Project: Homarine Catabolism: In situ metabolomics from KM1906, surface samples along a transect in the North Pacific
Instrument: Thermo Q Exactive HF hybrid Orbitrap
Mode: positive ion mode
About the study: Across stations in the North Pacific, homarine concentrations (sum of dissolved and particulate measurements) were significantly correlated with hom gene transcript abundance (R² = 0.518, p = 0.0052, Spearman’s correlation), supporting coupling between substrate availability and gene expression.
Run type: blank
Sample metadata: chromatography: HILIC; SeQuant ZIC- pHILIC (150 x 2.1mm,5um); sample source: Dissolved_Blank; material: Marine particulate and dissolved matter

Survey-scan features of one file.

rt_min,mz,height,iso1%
20.43,89.060,1.4e4,-
20.45,140.959,6.3e4,-
20.45,502.880,2.2e4,-
20.45,322.867,2.0e4,-
20.45,311.944,1.7e4,-
20.45,70.041,1.7e4,-
20.45,86.097,1.5e4,-
20.45,240.142,1.5e4,-
20.46,126.091,1.7e4,-
20.46,370.982,1.7e4,-
20.46,276.920,1.6e4,-
20.46,125.060,1.6e4,-
20.48,338.870,2.4e4,-
20.48,213.077,1.8e4,-
20.48,180.940,1.7e4,-
20.48,119.086,1.5e4,-
20.48,232.114,1.5e4,-
20.51,84.045,1.7e4,-
20.51,97.051,1.5e4,-
20.51,172.116,1.5e4,-
20.53,242.914,1.6e4,-
20.53,192.138,1.5e4,-
20.54,198.149,2.1e4,-
20.54,130.061,2.1e4,-
20.54,198.950,1.9e4,-
20.54,340.882,1.7e4,-
20.56,140.021,2.2e4,-
20.57,233.122,2.1e4,-
20.57,362.928,2.0e4,-
20.57,108.045,1.5e4,-
20.57,63.064,1.5e4,-
20.57,179.064,1.5e4,-
20.59,220.925,8.2e4,-
20.59,70.041,1.5e4,-
20.59,423.869,1.5e4,-
20.60,76.059,2.1e4,-
20.60,109.076,2.1e4,-
20.60,265.177,1.9e4,-
20.60,373.946,1.8e4,-
20.60,82.066,1.7e4,-
20.60,258.916,1.6e4,-
20.63,420.332,1.5e4,-
20.66,182.165,1.7e4,-
20.66,150.091,1.5e4,-
20.68,556.842,1.6e4,-
20.68,97.051,1.6e4,-
20.70,184.920,2.5e4,-
20.70,100.051,1.8e4,-
20.70,303.903,1.8e4,-
20.70,353.906,1.7e4,-
20.70,381.880,1.6e4,-
20.70,252.928,1.5e4,-
20.71,217.950,2.1e4,-
20.71,335.978,1.9e4,-
20.71,280.911,1.5e4,-
20.73,456.883,2.0e4,-
20.73,109.076,1.8e4,-
20.74,170.118,1.6e4,-
20.76,420.332,2.1e4,-
20.77,89.060,1.5e4,-
20.80,294.952,4.8e4,-
20.80,124.041,2.3e4,-
20.80,261.121,1.8e4,-
20.80,232.114,1.8e4,-
20.80,210.930,1.8e4,-
20.80,195.121,1.7e4,-
20.82,176.961,2.0e4,-
20.84,412.888,2.0e4,-
20.85,211.169,1.5e4,-
20.87,453.881,1.7e4,-
20.87,440.906,1.6e4,-
20.87,421.873,1.5e4,-
20.88,111.117,2.2e4,-
20.88,120.024,2.0e4,-
20.88,356.280,1.8e4,-
20.88,398.913,1.7e4,-
20.88,233.121,1.7e4,-
20.88,300.928,1.6e4,-
20.88,99.045,1.6e4,-
20.90,240.918,6.5e4,-
20.90,344.892,2.4e4,-
20.90,226.904,2.0e4,-
20.90,218.895,1.6e4,-
20.90,172.116,1.5e4,-
20.90,280.911,1.5e4,-
20.90,103.051,1.4e4,-
20.91,78.956,4.1e4,-
20.93,123.067,3.4e4,-
20.93,212.936,2.3e4,-
20.93,502.881,2.0e4,-
20.93,316.188,2.0e4,-
20.93,552.871,1.7e4,-
20.93,416.373,1.6e4,-
20.93,147.080,1.5e4,-
20.96,275.928,3.1e4,-
20.96,315.920,2.7e4,-
20.96,125.090,1.9e4,-
20.96,299.943,1.4e4,-
20.98,136.950,5.1e4,-
20.98,119.062,1.8e4,-
